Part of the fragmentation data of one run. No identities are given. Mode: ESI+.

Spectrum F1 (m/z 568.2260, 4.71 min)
#ProductMz	Height
545.2115	100.0
527.1962	89.3
411.2192	67.3
429.2284	58.1
509.1883	27.9
447.2444	23.3
465.2483	21.7
546.2162	20.1
412.2215	17.5
393.2072	17.4
430.2361	17.4
528.2023	15.7
355.2565	14.7
547.2146	11.9
448.2429	11.2
491.1776	10.6
394.2115	8.4
529.1896	7.6
137.0604	7.5
566.3708	7.3
469.2923	7.0
121.0649	6.6
527.1289	6.4
143.0795	6.3
453.1482	6.1
565.3378	6.0
180.1097	5.8
531.1920	5.8
492.1762	5.2
565.3748	5.1
375.1975	4.6
291.0685	4.4
427.2235	4.3
373.1939	4.2
459.7686	4.2
565.2517	4.2

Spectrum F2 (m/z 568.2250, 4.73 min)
#ProductMz	Height
545.2066	100.0
527.1934	87.4
447.2423	56.0
429.2281	47.7
411.2191	42.4
393.2104	38.5
546.2111	33.5
528.2023	21.3
412.2220	18.4
487.2979	15.5
394.2104	13.3
491.1784	12.4
466.2530	11.0
547.2283	10.0
355.2655	9.8
529.1905	9.8
545.1278	9.8
549.2207	9.8
465.2434	8.0
565.3735	8.0
129.0966	7.8
509.1880	7.8
565.3464	7.5
216.1171	7.2
566.3730	7.1
137.0591	6.8
469.2788	6.5
428.6541	6.3
135.0611	6.0
167.0695	5.9
413.2662	5.9
261.0659	5.6
430.2340	5.6
547.1879	5.6
527.0150	5.4
143.1167	5.3

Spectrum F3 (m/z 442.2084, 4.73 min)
#ProductMz	Height
442.2085	100.0
137.0584	80.4
308.0687	32.6
177.0535	26.7
353.1814	24.1
439.1889	17.9
351.0829	16.5
353.6762	14.8
122.0351	13.0
250.1438	12.9
264.1514	12.7
344.6714	12.4
138.0632	11.5
422.1669	11.5
263.0695	9.7
352.0888	8.9
267.1682	8.7
309.0741	8.3
163.0380	8.1
145.0308	8.0
354.1891	7.8
317.1341	7.4
325.1097	6.2
423.2372	6.2
440.2249	5.8
225.1630	5.6
423.1535	5.6
93.0711	5.5
440.1805	5.5
309.1292	5.2
354.6821	5.2
290.7019	5.0
354.1584	5.0
148.8306	4.9
152.0713	4.9
261.0528	4.9

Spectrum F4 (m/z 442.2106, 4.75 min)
#ProductMz	Height
442.2097	100.0
177.0535	88.4
137.0585	50.1
351.0880	41.2
308.0651	32.5
178.0614	25.0
145.0290	17.6
250.1463	11.2
440.1908	10.5
122.0354	10.3
316.1571	9.3
249.0579	9.1
144.0567	8.7
179.0619	8.7
353.1848	8.7
291.0657	8.5
405.2553	8.1
187.0394	7.9
323.0879	7.9
387.2482	7.7
265.0534	7.5
264.1472	7.1
439.1818	7.1
139.0995	6.5
195.1217	6.5
377.1314	6.5
221.1059	6.3
163.0829	6.1
75.8726	5.9
178.0958	5.9
250.1799	5.9
235.0840	5.7
247.1188	5.7
102.0558	5.5
238.1434	5.5
263.0746	5.5

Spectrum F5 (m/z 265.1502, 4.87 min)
#ProductMz	Height
224.1241	100.0
263.1541	66.6
233.1307	50.1
81.0701	40.8
206.1156	36.1
254.1445	30.8
265.1529	23.4
137.0528	13.4
167.0916	13.4
95.0880	13.0
165.0716	12.4
175.0688	12.4
203.0990	11.7
203.1359	11.7
176.0580	11.4
206.0875	11.4
82.0768	11.0
195.0766	11.0
142.0453	10.7
172.1222	10.7
236.1380	10.7
155.0527	10.4
211.0838	10.0
215.1099	10.0
237.1582	10.0
109.0618	9.7
154.0789	9.4
167.0083	9.4
223.1175	9.4
245.1379	9.4
246.2515	9.4
145.0941	9.0
205.1012	9.0

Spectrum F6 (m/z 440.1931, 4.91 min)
#ProductMz	Height
177.0539	100.0
145.0276	43.1
325.1016	24.7
351.0825	23.3
307.0947	14.8
326.1048	11.2
178.0587	8.8
117.0335	8.6
137.0599	8.0
308.0653	7.8
233.0595	7.6
265.1623	7.6
235.1699	7.5
279.0565	7.0
337.7130	6.7
165.0886	6.2
181.0696	5.7
245.1587	5.7
285.0598	5.7
297.1616	5.7
352.4100	5.7
438.2841	5.7
369.2636	5.5
163.0716	5.4
198.1518	5.4
397.2997	5.2
204.0539	5.0
303.0855	5.0
333.1815	5.0
395.3007	5.0
125.0556	4.7
237.1205	4.7
349.1799	4.7
355.2662	4.7
418.1360	4.7
133.0292	4.6

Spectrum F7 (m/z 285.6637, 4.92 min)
#ProductMz	Height
224.1241	100.0
251.1380	72.5
272.1557	72.5
260.1436	58.0
233.1284	56.8
242.1360	45.7
263.1471	34.3
215.1202	33.0
206.1162	14.3
274.1559	12.2
234.1341	10.2
252.1793	9.7
203.1107	9.3
245.1383	9.0
159.1143	8.8
254.1471	8.8
191.1069	8.4
271.9416	8.2
188.1010	8.1
189.0828	8.0
150.0667	7.7
133.1029	7.5
244.2188	7.2
253.8682	7.1
210.1359	6.9
201.1608	6.6
269.1499	6.6
193.0458	6.5
200.1129	6.3
235.1217	6.2
185.0523	6.0
268.9613	6.0
244.8837	5.9
144.0682	5.7
174.0998	5.6
81.0695	5.5

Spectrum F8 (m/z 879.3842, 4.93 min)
#ProductMz	Height
177.0537	100.0
879.3795	91.3
439.1840	61.5
351.0836	44.5
291.1315	29.7
308.0665	29.0
704.3337	27.7
325.1055	27.2
703.3352	26.9
265.1549	21.4
145.0280	17.6
422.1610	12.9
440.1888	12.4
355.2621	11.4
373.2772	11.0
292.1433	10.8
527.2900	10.3
352.0857	8.8
615.2336	8.4
178.0571	7.7
705.3541	7.6
326.1161	5.6
469.3306	5.2
391.2826	4.9
309.0708	4.5
381.3148	4.5
439.1222	4.4
175.0372	4.3
337.2422	4.3

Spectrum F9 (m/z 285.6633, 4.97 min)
#ProductMz	Height
224.1240	100.0
233.1286	61.2
215.1179	54.8
272.1558	45.9
206.1143	45.2
242.1362	44.8
251.1363	41.4
260.1438	36.7
263.1499	21.2
251.0921	15.3
217.0745	13.3
178.0902	12.5
283.1593	10.9
200.1184	10.6
203.1050	10.3
274.1544	10.3
176.0734	10.2
171.1163	10.1
105.0709	9.9
95.0885	9.8
202.1321	9.4
159.1116	9.1
207.0497	9.1
184.0924	8.6
164.0767	8.5
180.0867	8.5
225.1231	8.4
269.1494	8.4
269.0999	7.8
194.0976	7.7
271.1192	7.6
157.0991	7.5
197.1069	7.2
175.1433	7.1
216.1257	7.1
183.0894	6.9

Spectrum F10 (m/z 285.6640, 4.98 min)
#ProductMz	Height
260.1449	100.0
224.1240	98.7
242.1354	76.7
272.1552	74.5
215.1188	72.8
233.1324	68.7
251.1389	45.8
263.1495	36.9
159.1148	31.2
274.1588	29.2
283.1634	21.1
206.1099	18.6
254.1452	14.2
218.1262	12.9
174.1299	11.4
187.1070	11.1
179.1463	10.5
200.1139	10.5
253.1309	10.5
262.7775	10.2
181.0891	9.6
225.1238	9.5
197.1035	9.3
217.0705	8.3
239.1053	8.1
209.1205	7.7
261.1368	7.5
160.1196	7.4
231.0732	7.4
82.0737	6.9
93.0705	6.6
269.1039	6.5
169.8895	6.2
211.1176	6.2
235.0665	6.2

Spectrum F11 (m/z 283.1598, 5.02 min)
#ProductMz	Height
233.1278	100.0
224.1275	72.7
260.1451	68.2
251.1371	56.2
242.1325	40.3
215.1179	33.1
206.1144	28.9
269.1474	21.4
283.1609	16.4
272.1526	15.8
180.0871	13.1
149.1309	12.1
147.1171	11.2
197.1052	10.4
269.0847	9.8
274.1685	9.4
235.7899	9.1
135.1157	8.5
271.1213	8.3
244.9847	8.1
254.1462	7.9
81.0715	7.5
237.0820	7.5
261.1697	7.5
181.0814	7.1
200.1069	7.1
236.1456	7.1
164.0741	6.7
214.1256	6.7
215.1783	6.7
179.0353	6.5

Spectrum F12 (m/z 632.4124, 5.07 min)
#ProductMz	Height
355.2593	100.0
632.4143	51.1
353.2482	28.7
447.2435	24.3
429.2248	22.1
356.2691	18.1
185.1341	16.8
161.1358	16.5
199.1452	15.3
427.2137	15.3
623.9058	15.3
147.0406	15.0
301.1550	15.0
630.3569	15.0
177.0539	14.6
596.3824	13.7
466.2310	12.8
79.0445	12.2
527.0878	12.2
373.2734	11.5
133.1086	10.9
301.1193	10.9
229.1137	10.6
267.1758	10.6
281.1261	10.6
445.2237	10.6
614.3973	10.6
445.2599	10.3
180.0993	10.0
283.1440	10.0
465.2661	10.0
341.1569	9.7
484.2594	9.7
191.0500	9.3
486.5775	9.3
630.2097	9.3

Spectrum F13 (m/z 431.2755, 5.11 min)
#ProductMz	Height
429.2581	100.0
431.2813	52.8
413.2995	33.7
411.2819	17.4
174.1334	17.2
373.2777	15.3
389.2084	13.6
414.3050	12.6
131.0823	11.9
355.2521	11.9
107.0872	11.4
277.2097	11.4
305.1770	11.4
429.1912	11.4
214.1688	11.1
337.1708	10.9
355.2733	10.7
92.0610	10.4
386.2792	10.4
199.1445	9.7
395.3057	9.7
356.2651	9.4
428.2788	9.4
175.1513	9.2
299.1116	9.0
357.2042	9.0
159.1186	8.7
213.1591	8.7
333.2037	8.7
412.2578	8.7
259.1081	8.5
185.1421	8.2
346.0755	8.0
351.1672	8.0
398.6782	7.7
260.1839	7.5

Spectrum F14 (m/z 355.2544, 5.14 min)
#ProductMz	Height
355.2492	100.0
353.2308	40.5
145.1029	17.7
143.0841	15.2
337.2502	12.2
133.0715	10.5
195.1326	10.3
121.1053	10.0
157.0980	10.0
201.1673	9.8
338.2496	9.2
335.2370	8.8
275.1716	8.5
185.1296	8.2
173.1273	7.3
203.1752	7.0
313.1445	6.8
235.1481	6.7
105.0695	6.3
285.1732	6.3
245.1567	6.2
271.1664	6.2
335.1531	6.2
227.1821	6.0
285.0978	6.0
317.0154	6.0
177.1157	5.5
199.1437	5.5
253.1633	5.5
304.0552	5.5
325.1851	5.5
118.0839	5.3
189.1394	5.3
239.0724	5.3
277.1910	5.3
337.2040	5.3

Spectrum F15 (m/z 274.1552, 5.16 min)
#ProductMz	Height
250.1331	100.0
263.1471	95.7
272.1538	92.4
233.1299	91.9
215.1171	84.3
224.1256	57.3
206.1131	47.0
85.0628	33.5
245.1316	31.9
274.1585	31.3
254.1417	30.8
242.1327	29.2
179.0965	27.0
251.0975	24.3
262.1451	23.8
181.1186	22.7
260.1428	22.7
267.2184	22.7
234.1293	22.2
192.1196	21.6
261.1212	21.1
257.1577	20.5
157.0746	19.5
262.8500	19.5
152.0745	17.8
264.1288	17.3
231.1632	16.8
93.0705	15.7
200.1357	15.7
192.0997	15.1

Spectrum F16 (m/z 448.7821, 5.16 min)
#ProductMz	Height
446.2798	100.0
447.2440	91.5
446.7821	33.6
371.2560	28.1
355.2585	23.6
389.2713	21.1
437.7751	20.1
437.2661	20.0
373.2759	14.4
353.2457	13.7
356.2611	12.0
436.2698	11.6
199.1471	11.5
159.1170	11.2
438.2828	10.9
428.2757	10.7
429.2318	10.4
131.0842	10.3
410.2694	10.3
325.2495	10.1
432.3130	10.0
343.2671	9.7
430.2381	9.4
395.2984	8.7
174.1335	7.8
227.1406	7.6
161.1281	7.5
427.2637	7.3
147.1162	7.2
390.2700	7.0
418.2507	6.9
436.7720	6.9
277.1509	6.8
411.2187	6.8
148.0609	6.6
354.2464	6.6

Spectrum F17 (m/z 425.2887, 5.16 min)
#ProductMz	Height
389.2667	100.0
371.2601	63.9
353.2480	52.1
133.0643	38.5
93.0713	33.1
137.0965	32.0
153.0979	32.0
175.1105	31.4
390.2763	30.2
167.0724	29.0
229.1543	29.0
177.1245	28.4
355.2672	28.4
277.2090	27.2
324.9001	27.2
387.2473	26.0
373.2737	24.3
423.2440	24.3
423.3028	23.1
240.1054	22.5
279.2274	21.9
418.2460	21.3
257.1383	20.7
383.2742	20.7
145.0961	19.5
159.1180	19.5
337.9940	19.5
352.2332	19.5
163.1504	18.9
275.1875	18.9
149.0583	18.3
170.0971	18.3
197.1283	18.3
239.1811	18.3
339.2232	18.3
402.7663	18.3

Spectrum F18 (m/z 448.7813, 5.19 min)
#ProductMz	Height
446.2779	100.0
447.2401	60.0
446.7790	54.9
437.2728	42.1
355.2622	28.9
429.2290	23.3
159.1138	13.8
371.2560	12.4
356.2685	11.5
427.2593	9.4
411.2184	9.2
437.7854	9.0
353.2467	8.9
389.2648	8.8
412.2227	8.7
427.7567	8.7
373.2688	8.6
410.2559	8.6
436.7649	7.9
448.7805	7.5
419.7777	7.4
430.3353	6.8
411.2711	6.7
391.2911	6.5
398.8461	6.4
147.1171	6.2
382.2400	5.8
160.1215	5.4
438.8154	5.4
235.1657	5.1
337.2518	5.1
129.0701	4.9
100.9082	4.8
135.1152	4.8
256.2271	4.8
317.2256	4.6

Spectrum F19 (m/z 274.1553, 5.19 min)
#ProductMz	Height
233.1298	100.0
260.1433	79.9
224.1262	47.9
255.1581	39.7
154.9861	39.2
215.1232	37.6
234.1244	35.6
242.1348	31.4
251.1439	31.4
113.9647	27.3
244.1260	27.3
81.0709	25.3
265.3089	25.3
272.1494	24.2
244.0917	21.1
223.1075	20.6
238.0886	20.6
190.0929	20.1
263.1489	19.6
252.1516	19.1
262.8102	19.1
137.0945	18.0
215.2745	18.0
173.0882	17.5
183.0473	17.5
112.0802	16.5
180.0788	16.5
231.1272	16.5
271.1142	15.5
200.1111	15.0
206.1005	15.0
207.0507	15.0
86.0690	14.4

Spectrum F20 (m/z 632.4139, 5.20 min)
#ProductMz	Height
632.4129	100.0
447.2438	35.6
465.2541	20.3
355.2604	12.2
448.2425	11.7
429.2322	11.2
605.3891	6.9
446.2789	6.1
466.2588	5.9
430.2415	5.4
614.9138	5.4
159.1153	5.2
373.2698	4.6
391.2785	4.6
623.9103	4.3
410.2559	4.2
437.2722	4.1
605.9084	4.1
177.0534	3.9
623.3982	3.7
356.2616	3.7
449.2443	3.7
622.3950	3.6
173.1324	3.2
614.4008	3.2
430.2043	3.0
411.2165	2.9
419.2664	2.9
337.2584	2.6
121.0999	2.5
123.1136	2.5
145.0955	2.5
186.1427	2.5
177.1350	2.4
199.1494	2.4
483.2466	2.4

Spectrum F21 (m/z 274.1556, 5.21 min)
#ProductMz	Height
233.1301	100.0
263.1486	80.6
272.1570	78.2
255.1547	58.8
224.1245	50.9
260.1430	41.8
137.0949	31.5
242.1345	31.5
267.8182	31.5
256.1660	29.7
255.9521	25.5
228.1924	23.0
204.1053	22.4
149.1329	21.8
195.1792	21.8
211.1184	21.2
223.1100	21.2
254.1426	20.6
157.0714	20.0
205.0992	20.0
274.1586	20.0
183.0851	19.4
225.1255	19.4
152.0579	18.2
197.1036	17.6
239.1390	17.6
262.1476	17.6
268.8336	17.6
177.0886	17.0
185.0141	17.0
141.0663	16.4

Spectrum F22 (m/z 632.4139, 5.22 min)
#ProductMz	Height
632.4129	100.0
447.2436	27.8
429.2305	11.7
355.2592	10.7
448.2456	9.4
466.2535	6.4
411.2139	6.2
373.2787	5.1
465.2533	3.8
356.2690	3.8
147.0439	3.7
614.3978	3.6
445.2016	3.5
623.4190	3.4
615.4156	3.4
337.2501	3.3
175.1547	3.2
121.1039	3.1
145.0956	3.0
167.0710	3.0
446.2748	3.0
431.2309	2.9
373.2043	2.8
428.2704	2.8
629.2526	2.8
582.3469	2.8
269.1088	2.7
624.4214	2.7
88.0315	2.6
629.3746	2.6
245.1577	2.6
463.2227	2.6
596.2626	2.6
261.1882	2.4
323.0891	2.4
382.2279	2.4

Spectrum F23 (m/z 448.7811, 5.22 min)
#ProductMz	Height
447.2369	100.0
446.2811	51.3
437.2725	46.9
446.7782	46.0
355.2587	31.9
411.2151	29.7
437.7751	25.2
429.2332	21.2
149.1351	15.6
391.2716	15.2
121.0978	14.3
131.0866	14.3
373.2800	13.8
428.2708	13.6
410.2523	13.4
132.1015	13.2
353.2426	13.0
96.0877	12.3
141.0694	12.1
429.3004	12.1
389.2751	11.6
209.1580	11.4
145.0992	11.2
446.3382	11.2
395.2956	10.3
396.2972	10.3
436.2613	10.3
230.1723	9.1
356.2629	9.1
439.2813	9.1
175.1449	8.9
237.0925	8.9
413.3073	8.9
429.0654	8.7
430.2432	8.7
215.1024	8.5

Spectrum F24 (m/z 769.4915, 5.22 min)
#ProductMz	Height
279.2311	100.0
277.2144	34.1
355.2618	19.6
373.2740	18.3
280.2388	13.1
374.2738	12.2
391.2774	10.4
632.4030	8.5
177.0545	7.9
159.1182	7.3
462.0905	6.9
167.0689	5.3
223.1669	5.2
337.2555	5.2
281.2373	5.1
767.3637	4.7
309.2553	4.6
209.1531	4.4
278.2155	4.4
199.1469	4.2

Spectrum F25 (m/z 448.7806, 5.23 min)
#ProductMz	Height
446.2786	100.0
437.2719	96.4
447.2384	64.3
447.2777	41.3
437.7718	36.4
446.7826	35.9
429.2299	19.9
436.2664	19.4
419.2649	18.2
410.2520	15.7
446.2143	15.3
355.2634	15.1
428.2720	14.0
413.3025	13.7
371.2570	13.6
411.2194	12.9
427.2504	12.6
353.2423	10.9
446.7385	10.6
420.2663	10.5
430.2434	10.5
391.3008	10.2
415.3159	9.1
95.0879	8.8
159.1129	8.8
255.1766	7.9
436.7685	7.9
133.0998	7.7
355.2230	7.7
373.2735	7.7
446.3903	7.7
430.0669	7.4
438.2784	7.2
412.2956	7.1
241.1666	6.9
356.2663	6.9

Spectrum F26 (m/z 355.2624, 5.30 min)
#ProductMz	Height
355.2661	100.0
353.2289	46.9
193.1219	9.0
151.1083	8.5
161.1320	7.4
337.2552	6.5
145.1024	6.1
158.1057	5.7
339.1977	5.4
157.1029	5.1
339.2439	5.0
255.2088	4.8
115.0793	4.7
137.0558	4.6
261.1847	4.3
159.1127	4.2
208.1344	4.2
199.1422	4.0
227.1808	4.0
109.1057	3.9
307.0976	3.9
189.0881	3.8
239.1994	3.8
353.0803	3.8
105.0706	3.7
274.2907	3.7
320.2234	3.7
321.0942	3.7
171.0718	3.5
188.0060	3.5
221.1471	3.5
236.1088	3.5
242.0210	3.5
340.2561	3.5
149.0944	3.4
172.1222	3.4

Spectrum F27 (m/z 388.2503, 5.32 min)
#ProductMz	Height
373.2735	100.0
355.2602	83.9
388.2513	46.4
371.2248	22.7
337.2529	19.1
371.2533	13.8
275.1999	13.1
147.1183	11.7
161.1318	10.9
356.2651	9.0
159.1159	8.8
369.2401	8.8
145.0984	8.3
133.1014	7.7
173.1291	7.6
353.2513	6.5
247.1636	5.7
373.2165	5.6
199.1453	5.4
157.1015	5.2
372.2185	4.9
223.1157	4.8
374.2703	4.8
257.1854	4.6
243.1384	4.4
131.0844	4.3
119.0871	4.1

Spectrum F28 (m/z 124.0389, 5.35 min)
#ProductMz	Height
124.0400	100.0
123.0546	16.7
124.0882	13.0
124.0641	5.6

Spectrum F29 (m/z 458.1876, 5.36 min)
#ProductMz	Height
335.1917	100.0
351.1576	41.9
353.1948	40.0
336.1953	30.0
371.2086	19.0
376.2075	18.4
130.0663	17.7
330.1243	15.5
455.2846	14.5
441.3007	13.5
173.1165	12.9
249.1886	12.9
205.0908	12.6
258.1394	12.6
390.2215	12.6
438.2357	12.6
363.1625	12.3
366.2341	12.3
187.1128	11.6
410.2322	11.6
442.2480	11.3
325.2048	11.0
451.1628	11.0
75.0290	10.6
269.1661	10.6
397.1747	10.3
435.1107	10.3
437.2610	10.3
439.2283	10.0
177.1288	9.7
326.2102	9.7
440.2323	9.7
257.0584	9.4
172.0672	9.0
283.1831	9.0
323.2003	9.0

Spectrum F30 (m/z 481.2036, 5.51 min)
#ProductMz	Height
335.1864	100.0
353.1983	95.6
317.1794	33.8
354.1974	20.2
371.2070	20.1
464.3093	13.0
376.2080	9.8
336.1914	9.4
465.3120	6.2
355.1998	5.8
462.3125	5.3
479.2336	5.1
337.2628	4.9
462.2969	4.7
478.2249	4.6
160.1230	4.4
325.2026	4.4
369.9714	4.3
355.2630	4.2
440.1680	4.2
446.2966	4.2
463.2963	4.1
478.2809	4.1
337.1966	4.0

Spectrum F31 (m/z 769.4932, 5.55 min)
#ProductMz	Height
373.2720	100.0
355.2614	85.1
279.2310	73.7
356.2611	21.1
374.2739	18.6
391.2862	17.3
209.1553	13.1
405.1685	11.8
280.2295	11.6
359.1837	11.5
147.0413	10.5
406.1703	8.7
247.1684	6.9
213.1582	6.5
213.0585	5.9
135.1153	5.7
161.1372	5.7
375.2796	5.5
245.1548	5.2
151.1477	5.1
353.2484	4.9
137.1325	4.6
357.2671	4.6
407.1684	4.4
231.1786	4.2
338.2558	4.2
119.8618	4.1
147.1144	4.1

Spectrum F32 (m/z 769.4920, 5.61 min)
#ProductMz	Height
279.2311	100.0
355.2621	92.1
373.2727	89.7
374.2801	37.7
356.2606	19.9
359.1805	13.2
353.2481	11.1
391.2786	11.1
769.5020	11.0
221.0861	10.3
767.2218	9.8
337.2583	9.2
136.9689	8.6
256.2144	8.2
281.1175	8.2
161.0945	7.9
229.1540	7.9
280.2463	7.9
181.0508	7.5
347.2202	7.2
407.2798	7.2
476.1382	7.0
89.0393	6.7
151.1463	6.7
135.1184	6.5
310.1426	6.5
137.1325	6.3
241.1152	6.3
279.1893	6.3
339.3026	6.3
375.2747	6.3
219.0569	6.2
147.1153	6.0
605.2068	6.0
81.0717	5.8
213.1682	5.8

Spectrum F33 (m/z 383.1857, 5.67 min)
#ProductMz	Height
301.2110	100.0
369.2418	21.7
365.3203	20.4
302.2152	18.3
161.1300	17.7
227.1749	16.1
271.2023	15.5
177.0512	14.9
365.1564	14.9
319.2193	13.0
348.2213	13.0
363.2339	12.1
332.9151	11.5
337.2326	11.5
368.1802	10.8
180.0723	9.9
212.0723	9.9
367.2628	9.9
381.2617	9.6
366.3250	9.3
195.1396	8.7
173.1320	8.4
292.0709	8.4
255.2123	8.1
297.2567	8.1
303.2156	8.1
240.0982	7.7
289.1456	7.7
344.2080	7.7
200.1548	7.4
345.2084	7.4
364.2370	7.4
373.1590	7.4
203.1610	7.1
293.1361	7.1
380.2621	7.1

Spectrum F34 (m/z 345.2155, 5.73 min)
#ProductMz	Height
345.2175	100.0
285.1979	35.1
284.1980	16.3
184.0752	15.6
219.0747	13.8
146.0591	10.0
206.0643	9.1
147.0564	8.6
185.0707	8.0
201.0968	6.6
300.1796	6.2
313.0999	5.3
111.1185	4.7
161.0682	4.6
187.0887	4.4
216.0653	4.0
328.1936	3.8
207.0825	3.7
204.9207	3.6
186.0811	3.4
243.2082	3.4
200.0810	3.3
260.9819	3.3
343.1848	3.3
156.0760	3.1
283.2123	3.1
327.2405	3.0
272.2047	2.9
283.2577	2.9
148.0671	2.8
219.1334	2.8
239.1533	2.8
274.1231	2.8
257.2050	2.7
326.9138	2.7
171.0480	2.6

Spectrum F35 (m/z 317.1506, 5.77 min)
#ProductMz	Height
180.1012	100.0
181.1049	20.3
240.0521	20.3
258.0649	19.1
224.0598	16.7
303.1685	16.0
242.0730	11.7
317.1469	11.2
180.0789	10.5
244.1596	9.5
307.0843	8.4
172.1308	8.1
309.1478	8.1
86.0963	7.6
166.0896	7.6
169.0492	7.6
246.1120	7.6
307.1483	7.6
81.0689	7.4
214.0615	7.2
120.0843	6.9
263.2757	6.7
138.0887	6.4
171.0361	6.4
281.1952	6.4
124.0634	6.2
139.0884	6.2
141.0935	6.2
217.1301	6.2
257.1247	6.0
178.0507	5.7
240.7304	5.7
256.1240	5.7
136.1136	5.5
222.0435	5.5
244.0437	5.5

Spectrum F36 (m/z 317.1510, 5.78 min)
#ProductMz	Height
180.0995	100.0
303.1663	39.6
240.0504	30.7
181.1079	25.4
222.0400	25.4
315.1936	16.5
196.0575	13.5
279.1494	10.9
270.1437	10.6
275.1094	9.9
131.0178	9.6
124.0780	9.2
168.1016	8.3
186.1388	8.3
99.0773	7.9
121.0623	7.9
165.0595	7.9
195.1776	7.6
219.0871	7.6
258.0578	7.6
302.6700	7.6
211.1222	7.3
149.0983	6.9
171.0812	6.9
272.0886	6.9
315.0926	6.9
229.1504	6.6
243.0656	6.6
297.1802	6.6
300.0617	6.6
280.2506	6.3
300.2932	6.3
301.1722	6.3
187.1441	5.9
282.2075	5.9

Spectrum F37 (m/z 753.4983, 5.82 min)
#ProductMz	Height
357.2755	100.0
358.2840	34.5
279.2326	20.1
751.2365	10.7
161.1299	10.2
247.1711	9.8
149.1296	8.9
375.2797	8.8
147.1148	6.9
177.0512	6.2
339.2734	5.8
431.2422	5.5
147.0473	5.0
280.2297	4.7
358.2352	4.5
332.2033	4.2
359.2790	4.2
556.8253	4.1
141.1020	4.0
180.0965	4.0

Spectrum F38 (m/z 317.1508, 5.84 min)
#ProductMz	Height
180.1008	100.0
303.1647	29.7
240.0569	15.8
304.1753	11.2
125.0577	11.0
281.2404	10.7
317.1515	10.7
137.0593	9.6
296.0962	8.8
261.1824	8.3
124.0800	8.0
315.1218	8.0
111.0460	7.8
160.0463	7.5
222.0424	7.2
267.8747	7.0
259.0712	6.7
297.1943	6.7
296.2333	6.4
299.2324	6.4
115.0546	6.1
273.1343	6.1
97.1007	5.9
179.1453	5.9
203.1537	5.9
258.0555	5.9
196.0657	5.6
207.0232	5.6
241.0530	5.6
315.1911	5.6
176.0595	5.3
174.1384	5.1
242.0704	5.1
262.0644	5.1
311.0721	5.1
315.2628	5.1

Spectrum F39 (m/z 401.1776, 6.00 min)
#ProductMz	Height
401.1747	100.0
399.3176	24.3
277.2162	18.3
339.2254	17.1
329.1831	15.5
93.0679	15.1
105.0770	13.5
116.0784	13.5
201.1645	13.5
134.1181	13.1
391.7271	13.1
253.0784	12.7
263.1241	12.7
364.2985	12.7
341.1055	12.4
81.0734	12.0
214.1269	12.0
279.2308	12.0
148.1073	11.2
238.1627	11.2
340.2191	11.2
382.2621	10.8
126.0220	10.4
301.2060	10.4
347.2299	10.4
361.6911	10.4
383.1445	10.4
399.1862	10.4
266.0837	10.0
279.1774	10.0
291.2129	10.0
383.6563	10.0
265.2172	9.6
315.2022	9.6
366.3200	9.6
381.2972	9.6

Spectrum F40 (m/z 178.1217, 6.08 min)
#ProductMz	Height
178.1193	100.0
91.0533	10.6
167.0214	8.5

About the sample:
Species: Mus musculus
Acquired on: maXis
Study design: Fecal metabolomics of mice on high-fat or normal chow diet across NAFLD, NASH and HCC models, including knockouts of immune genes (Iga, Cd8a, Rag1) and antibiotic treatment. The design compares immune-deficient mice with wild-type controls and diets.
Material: feces
Strain: C57Bl/6
Extract: ethanol-water (9:1)
Health: FVB, NASH driven HCC
Antibiotics: none
Time: 5 months
Treatment: high-fat diet
Method: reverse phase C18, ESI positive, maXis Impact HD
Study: Steatohepatitis progresses to cancer via immunosuppression of HCC directed CD8+ T cells
